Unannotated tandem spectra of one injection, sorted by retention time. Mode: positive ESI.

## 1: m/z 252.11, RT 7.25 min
mz,intensity
233.153,46
233.131,152
211.977,528
210.026,185
204.104,351
193.084,51
182.032,153
167.056,45
162.948,46
148.077,370
147.117,49
146.081,475
128.071,110
123.080,186
123.041,142
122.081,50
121.101,48
105.074,46
104.070,999
95.085,104
59.049,156
56.050,129

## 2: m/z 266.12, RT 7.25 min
mz,intensity
226.001,999
224.007,297
219.091,451
210.111,471
207.019,620
206.034,681
201.079,148
200.076,439
200.022,272
198.007,551
196.012,393
182.060,140
181.076,246
178.039,255
164.049,772
144.063,375
134.081,484
132.065,283
123.080,344
122.081,291
104.071,497
89.060,332

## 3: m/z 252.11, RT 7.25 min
mz,intensity
233.153,67
233.131,109
211.977,622
210.026,210
204.104,257
197.117,74
195.101,130
193.084,157
182.032,167
167.056,64
149.096,71
148.077,392
146.081,471
128.070,130
123.080,154
123.041,220
109.101,121
104.070,999
97.064,65
95.086,92
59.049,242
56.050,135

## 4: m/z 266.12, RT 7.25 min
mz,intensity
226.001,999
224.006,409
219.092,450
210.112,728
207.019,742
206.033,424
201.079,268
200.076,489
200.021,456
198.025,184
198.007,543
196.011,280
182.061,264
164.049,824
144.063,265
134.081,373
132.065,154
123.080,341
122.081,377
109.101,251
104.071,357
89.060,206

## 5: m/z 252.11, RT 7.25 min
mz,intensity
233.153,55
233.131,113
211.977,570
210.026,260
204.103,250
195.101,72
193.121,110
193.084,171
188.024,55
182.032,151
167.056,114
148.077,433
146.081,494
128.070,151
123.080,71
123.042,196
121.101,67
113.060,62
104.071,999
95.086,67
59.049,213
56.050,75

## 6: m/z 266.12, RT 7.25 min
mz,intensity
249.185,155
226.001,999
224.006,507
219.091,453
218.086,140
210.113,579
207.018,966
206.033,577
200.077,478
200.022,350
198.025,187
198.007,677
196.011,537
164.049,831
144.063,326
134.081,592
123.080,302
122.081,347
121.101,139
104.070,382
100.075,140
89.060,140

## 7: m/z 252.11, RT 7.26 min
mz,intensity
233.131,111
211.977,534
210.026,248
206.034,59
204.103,334
195.101,54
193.085,128
182.032,164
148.077,306
146.081,406
137.058,55
135.080,58
128.070,142
123.080,127
123.042,117
113.060,106
109.101,59
104.070,999
98.060,51
95.085,57
59.049,192
56.050,110

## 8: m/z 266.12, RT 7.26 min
mz,intensity
249.186,293
249.149,145
226.001,999
224.006,508
219.091,545
210.112,513
207.019,747
206.034,563
201.079,141
200.076,516
200.022,157
198.007,542
196.011,394
178.039,266
164.049,645
144.063,345
134.081,346
132.065,161
123.080,381
122.081,248
104.071,459
89.059,162

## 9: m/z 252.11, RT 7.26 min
mz,intensity
233.152,52
233.130,133
211.977,561
210.027,206
206.034,50
204.104,262
193.084,66
186.093,53
182.031,151
167.055,50
162.948,58
148.077,379
146.081,419
128.070,118
123.080,131
123.041,186
113.059,62
107.085,47
104.070,999
100.075,49
59.049,210
56.050,117

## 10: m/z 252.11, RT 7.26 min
mz,intensity
233.131,123
211.977,665
210.026,278
204.103,365
195.101,78
193.122,65
193.085,62
182.031,223
167.055,110
162.948,64
148.077,406
146.081,497
137.097,71
128.070,162
123.080,121
123.042,134
122.081,61
113.060,72
104.070,999
95.085,125
59.049,208
56.050,159

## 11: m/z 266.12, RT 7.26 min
mz,intensity
249.185,327
226.001,999
224.006,533
219.091,392
210.112,558
207.019,875
206.034,721
201.080,289
200.076,522
200.022,318
198.007,665
196.012,506
178.038,374
169.086,271
164.049,666
144.063,267
134.081,494
132.066,395
123.080,341
122.081,426
104.070,347
100.075,315

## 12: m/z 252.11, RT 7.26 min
mz,intensity
233.132,124
211.977,490
210.026,220
206.033,57
204.103,350
195.101,56
193.122,104
193.084,119
191.142,49
186.094,125
182.032,177
148.078,377
146.081,341
128.070,177
123.080,121
123.041,131
121.101,57
113.059,50
104.070,999
95.086,63
59.049,276
56.050,126

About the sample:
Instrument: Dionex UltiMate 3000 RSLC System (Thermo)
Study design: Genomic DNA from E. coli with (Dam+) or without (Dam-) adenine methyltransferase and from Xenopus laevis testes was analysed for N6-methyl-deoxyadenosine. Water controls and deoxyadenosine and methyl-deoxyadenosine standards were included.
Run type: blank
Study: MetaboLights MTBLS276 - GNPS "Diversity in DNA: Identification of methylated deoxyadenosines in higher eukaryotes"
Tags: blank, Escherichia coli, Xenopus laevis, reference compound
